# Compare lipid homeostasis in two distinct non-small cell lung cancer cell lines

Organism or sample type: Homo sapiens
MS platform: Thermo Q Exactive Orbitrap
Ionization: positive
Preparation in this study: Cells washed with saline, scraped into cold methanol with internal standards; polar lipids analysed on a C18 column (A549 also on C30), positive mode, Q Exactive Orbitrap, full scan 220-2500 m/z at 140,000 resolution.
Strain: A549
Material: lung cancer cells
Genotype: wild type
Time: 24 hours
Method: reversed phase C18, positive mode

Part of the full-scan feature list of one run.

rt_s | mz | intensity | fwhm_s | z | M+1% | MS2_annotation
815 | 725.3964 | 3.7e8 | 6 | 1 | 35 |
815 | 746.3248 | 1.2e7 | 6 | 1 | 33 |
816 | 730.3506 | 1.2e8 | 6 | 1 | 35 |
816 | 816.6467 | 9.2e6 | 7 | 1 | 50 | PC 38:1, C46H90NO8P [M+H]+
816 | 819.6568 | 5.7e6 | 7 | 1 | 64 |
816 | 812.3543 | 5.2e6 | 6 | 1 | 38 |
816 | 369.3509 | 3.9e6 | 38 | 1 | 33 |
816 | 701.6188 | 3.9e6 | 306 | 1 | 53 |
817 | 669.6284 | 1.1e7 | 7 | 1 | 51 |
819 | 789.6839 | 1.3e7 | 8 | 1 | 48 | SM 40:0;O2, C45H93N2O6P [M+H]+
819 | 811.6659 | 4.4e6 | 8 | 1 | 49 |
820 | 620.5209 | 3.6e6 | 7 | 1 | 39 |
823 | 831.6945 | 1.3e7 | 7 | 1 | 55 | C47H96N2O7P+
823 | 853.6754 | 4.1e6 | 7 | 1 | 48 |
825 | 815.6994 | 2.3e7 | 8 | 1 | 63 | SM 42:1;O2, C47H95N2O6P [M+H]+
825 | 801.6845 | 1.6e7 | 8 | 1 | 53 |
825 | 837.6810 | 7.7e6 | 7 | 1 | 52 |
825 | 823.6664 | 5.4e6 | 8 | 1 | 51 |
829 | 850.6737 | 1.5e7 | 7 | 1 | 53 |
829 | 810.6818 | 9.9e6 | 6 | 1 | 52 | HexCer 42:2;O2, C48H91NO8 [M+H]+
829 | 856.6936 | 9.6e6 | 6 | 1 | 53 |
829 | 828.6955 | 6.0e6 | 6 | 1 | 59 |
829 | 818.7085 | 5.1e6 | 8 | 1 | 63 |
829 | 860.7068 | 4.4e6 | 6 | 1 | 48 | PC 41:0, C49H98NO8P [M+H]+
829 | 834.7111 | 3.5e6 | 7 | 1 | 57 |
830 | 827.7002 | 4.8e6 | 7 | - | - |
834 | 832.2413 | 4.1e6 | 5 | 1 | 74 |
843 | 593.5981 | 5.2e6 | 6 | 1 | 39 |
851 | 837.6809 | 5.5e7 | 7 | 1 | 55 |
851 | 819.7126 | 2.7e7 | 7 | 1 | 46 |
851 | 827.7392 | 1.6e7 | 7 | 1 | 52 |
851 | 823.7259 | 1.4e7 | 7 | 1 | 56 |
851 | 841.6936 | 8.6e6 | 5 | 1 | 59 |
851 | 845.7073 | 5.7e6 | 7 | 1 | 52 |
851 | 849.7203 | 5.4e6 | 7 | 1 | 53 |
851 | 895.6398 | 4.4e6 | 8 | 1 | 60 |
851 | 835.7664 | 4.2e6 | 7 | 1 | 58 |
852 | 815.6999 | 1.6e8 | 7 | 1 | 53 | SM 42:1;O2, C47H95N2O6P [M+H]+
852 | 831.7529 | 9.3e6 | 7 | 1 | 58 |
852 | 853.7338 | 3.5e6 | 7 | - | - |
